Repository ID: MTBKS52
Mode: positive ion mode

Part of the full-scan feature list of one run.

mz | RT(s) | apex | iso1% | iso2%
491.407 | 1027 | 2.0e1 | - | -
408.359 | 1027 | 1.9e1 | - | -
149.022 | 1027 | 1.4e1 | - | -
406.327 | 1027 | 4.7e1 | - | -
663.659 | 1027 | 4.1e1 | - | -
680.672 | 1027 | 3.6e1 | - | -
569.571 | 1027 | 3.3e1 | - | -
601.545 | 1027 | 2.6e1 | - | -
452.399 | 1027 | 2.5e1 | - | -
716.704 | 1027 | 2.2e1 | - | -
621.608 | 1028 | 4.8e1 | - | -
573.501 | 1028 | 3.8e1 | - | -
637.634 | 1028 | 3.7e1 | - | -
521.467 | 1028 | 2.9e1 | - | -
597.521 | 1028 | 2.4e1 | - | -
713.663 | 1028 | 2.1e1 | - | -
464.428 | 1028 | 1.1e1 | - | -
496.472 | 1028 | 4.9e1 | - | -
692.704 | 1028 | 2.9e1 | - | -
393.303 | 1028 | 2.7e1 | - | -
103.956 | 1028 | 2.7e1 | - | -
327.243 | 1028 | 2.2e1 | - | -
129.984 | 1028 | 2.0e1 | - | -
746.562 | 1028 | 1.9e1 | - | -
543.462 | 1028 | 1.7e1 | - | -
441.297 | 1029 | 4.1e1 | - | -
536.519 | 1029 | 5.0e1 | - | -
605.576 | 1029 | 4.2e1 | - | -
443.329 | 1029 | 3.8e1 | - | -
102.125 | 1029 | 2.7e1 | - | -
366.323 | 1029 | 1.8e1 | - | -
400.315 | 1029 | 1.3e1 | - | -
642.598 | 1030 | 5.2e1 | - | -
635.619 | 1030 | 4.6e1 | - | -
537.507 | 1030 | 4.1e1 | - | -
547.483 | 1030 | 3.7e1 | - | -
665.671 | 1030 | 3.5e1 | - | -
700.660 | 1030 | 3.3e1 | - | -
577.409 | 1030 | 1.8e1 | - | -
490.444 | 1030 | 1.6e1 | - | -
366.318 | 1030 | 1.4e1 | - | -
676.657 | 1030 | 5.4e1 | - | -
652.666 | 1030 | 4.9e1 | - | -
690.679 | 1030 | 4.8e1 | - | -
553.552 | 1030 | 3.1e1 | - | -
589.545 | 1030 | 2.8e1 | - | -
419.316 | 1031 | 3.9e1 | - | -
661.639 | 1031 | 3.5e1 | - | -
637.646 | 1031 | 3.4e1 | - | -
587.520 | 1031 | 2.8e1 | - | -
545.480 | 1031 | 2.8e1 | - | -
705.508 | 1031 | 2.3e1 | - | -
399.310 | 1031 | 5.4e1 | - | -
743.495 | 1031 | 4.7e1 | - | -
522.504 | 1031 | 4.7e1 | - | -
565.536 | 1031 | 4.4e1 | - | -
563.532 | 1031 | 3.3e1 | - | -
1347.860 | 1031 | 3.2e1 | 94 | -
532.471 | 1031 | 3.2e1 | - | -
595.590 | 1032 | 4.6e1 | - | -
553.536 | 1032 | 3.5e1 | - | -
507.460 | 1032 | 2.7e1 | - | -
555.559 | 1032 | 2.7e1 | - | -
569.583 | 1032 | 2.4e1 | - | -
517.444 | 1032 | 2.2e1 | - | -
625.529 | 1032 | 1.3e1 | - | -
391.293 | 1032 | 3.0e1 | - | -
601.530 | 1032 | 2.6e1 | - | -
495.463 | 1032 | 2.5e1 | - | -
845.618 | 1032 | 2.0e1 | - | -
693.709 | 1032 | 1.5e1 | - | -
413.266 | 1033 | 4.8e1 | - | -
583.600 | 1033 | 2.9e1 | - | -
421.322 | 1033 | 2.8e1 | - | -
712.656 | 1033 | 2.8e1 | - | -
790.584 | 1033 | 1.5e1 | - | -
499.385 | 1033 | 1.3e1 | - | -
554.563 | 1034 | 5.5e1 | - | -
633.602 | 1034 | 4.7e1 | - | -
680.695 | 1034 | 2.9e1 | - | -
575.408 | 1034 | 2.4e1 | - | -
527.535 | 1034 | 1.8e1 | - | -
422.343 | 1034 | 1.7e1 | - | -
401.288 | 1034 | 5.4e1 | - | -
619.586 | 1034 | 5.1e1 | - | -
443.336 | 1034 | 4.8e1 | - | -
567.568 | 1034 | 4.4e1 | - | -
718.706 | 1034 | 3.4e1 | - | -
494.470 | 1034 | 2.8e1 | - | -
659.612 | 1034 | 2.7e1 | - | -
721.495 | 1034 | 2.3e1 | - | -
505.432 | 1034 | 1.9e1 | - | -
710.713 | 1034 | 1.8e1 | - | -
513.402 | 1034 | 1.7e1 | - | -
515.426 | 1034 | 1.4e1 | - | -
791.577 | 1034 | 1.3e1 | - | -
752.712 | 1034 | 1.2e1 | - | -
672.639 | 1035 | 4.6e1 | - | -
496.471 | 1035 | 3.7e1 | - | -
561.500 | 1035 | 3.4e1 | - | -
694.701 | 1035 | 2.8e1 | - | -
443.328 | 1035 | 5.1e1 | - | -
605.583 | 1035 | 4.2e1 | - | -
567.548 | 1035 | 3.9e1 | - | -
705.531 | 1035 | 3.6e1 | - | -
670.614 | 1035 | 3.6e1 | - | -
516.448 | 1035 | 1.4e1 | - | -
719.719 | 1035 | 1.3e1 | - | -
170.099 | 1035 | 1.1e1 | - | -
441.304 | 1036 | 4.4e1 | - | -
217.106 | 1036 | 4.4e1 | - | -
701.401 | 1036 | 2.9e1 | - | -
511.491 | 1036 | 2.8e1 | - | -
629.563 | 1036 | 2.5e1 | - | -
136.021 | 1036 | 1.8e1 | - | -
475.398 | 1036 | 1.7e1 | - | -
647.606 | 1036 | 4.5e1 | - | -
637.632 | 1036 | 4.4e1 | - | -
649.648 | 1036 | 4.2e1 | - | -
684.194 | 1036 | 3.5e1 | - | -
577.528 | 1036 | 3.5e1 | - | -
488.386 | 1036 | 2.4e1 | - | -
158.962 | 1036 | 1.8e1 | - | -
588.540 | 1037 | 5.5e1 | - | -
658.613 | 1037 | 4.9e1 | - | -
510.496 | 1037 | 4.4e1 | - | -
690.684 | 1037 | 4.4e1 | 37 | -
611.626 | 1037 | 3.3e1 | - | -
355.277 | 1037 | 3.3e1 | - | -
639.656 | 1037 | 3.2e1 | - | -
698.644 | 1037 | 2.6e1 | - | -
500.516 | 1037 | 1.7e1 | - | -
761.589 | 1037 | 1.4e1 | - | -
653.557 | 1037 | 1.3e1 | - | -
359.246 | 1037 | 1.2e1 | - | -
633.614 | 1037 | 4.9e1 | - | -
666.693 | 1037 | 3.9e1 | - | -
575.528 | 1037 | 3.5e1 | - | -
534.492 | 1037 | 3.4e1 | - | -
663.652 | 1037 | 3.3e1 | - | -
657.586 | 1037 | 2.8e1 | - | -
528.422 | 1037 | 2.5e1 | - | -
668.618 | 1037 | 2.4e1 | - | -
699.224 | 1037 | 1.5e1 | - | -
520.469 | 1038 | 4.1e1 | - | -
549.500 | 1038 | 3.7e1 | - | -
546.504 | 1038 | 3.2e1 | - | -
555.567 | 1038 | 2.0e1 | - | -
444.343 | 1038 | 1.9e1 | - | -
698.203 | 1038 | 1.8e1 | - | -
522.496 | 1038 | 4.9e1 | - | -
700.667 | 1038 | 4.3e1 | - | -
597.607 | 1038 | 3.5e1 | - | -
508.479 | 1038 | 3.2e1 | - | -
111.018 | 1038 | 1.7e1 | - | -
513.533 | 1038 | 8.5e0 | - | -
574.525 | 1039 | 4.9e1 | - | -
526.520 | 1039 | 4.4e1 | - | -
684.626 | 1039 | 3.3e1 | - | -
421.332 | 1039 | 2.4e1 | - | -
556.442 | 1039 | 2.3e1 | - | -
672.628 | 1039 | 4.8e1 | - | -
422.358 | 1039 | 2.4e1 | - | -
726.691 | 1039 | 1.9e1 | - | -
691.479 | 1039 | 1.5e1 | - | -
621.599 | 1040 | 3.9e1 | - | -
614.560 | 1040 | 3.6e1 | - | -
661.633 | 1040 | 3.5e1 | - | -
702.695 | 1040 | 3.4e1 | - | -
654.587 | 1040 | 3.4e1 | - | -
730.699 | 1040 | 2.5e1 | - | -
497.465 | 1040 | 1.9e1 | - | -
607.590 | 1040 | 5.0e1 | - | -
598.605 | 1040 | 4.2e1 | - | -
533.475 | 1040 | 3.1e1 | - | -
537.515 | 1040 | 3.1e1 | - | -
406.330 | 1040 | 2.9e1 | - | -
445.322 | 1040 | 2.8e1 | - | -
492.450 | 1040 | 2.4e1 | - | -
501.377 | 1040 | 1.4e1 | - | -
547.487 | 1041 | 3.7e1 | - | -
659.623 | 1041 | 3.7e1 | - | -
657.592 | 1041 | 2.3e1 | - | -
701.683 | 1041 | 2.0e1 | - | -
678.686 | 1041 | 4.9e1 | - | -
638.657 | 1041 | 4.8e1 | - | -
577.536 | 1041 | 3.6e1 | - | -
129.989 | 1041 | 2.8e1 | - | -
480.447 | 1041 | 2.4e1 | - | -
495.472 | 1041 | 2.1e1 | - | -
516.435 | 1041 | 1.6e1 | - | -
609.606 | 1042 | 5.5e1 | - | -
630.595 | 1042 | 5.1e1 | - | -
546.489 | 1042 | 3.7e1 | - | -
716.704 | 1042 | 3.0e1 | - | -
542.566 | 1042 | 2.1e1 | - | -
481.439 | 1042 | 1.6e1 | - | -
147.930 | 1042 | 1.0e1 | - | -
567.561 | 1042 | 4.6e1 | - | -
600.543 | 1042 | 3.8e1 | - | -
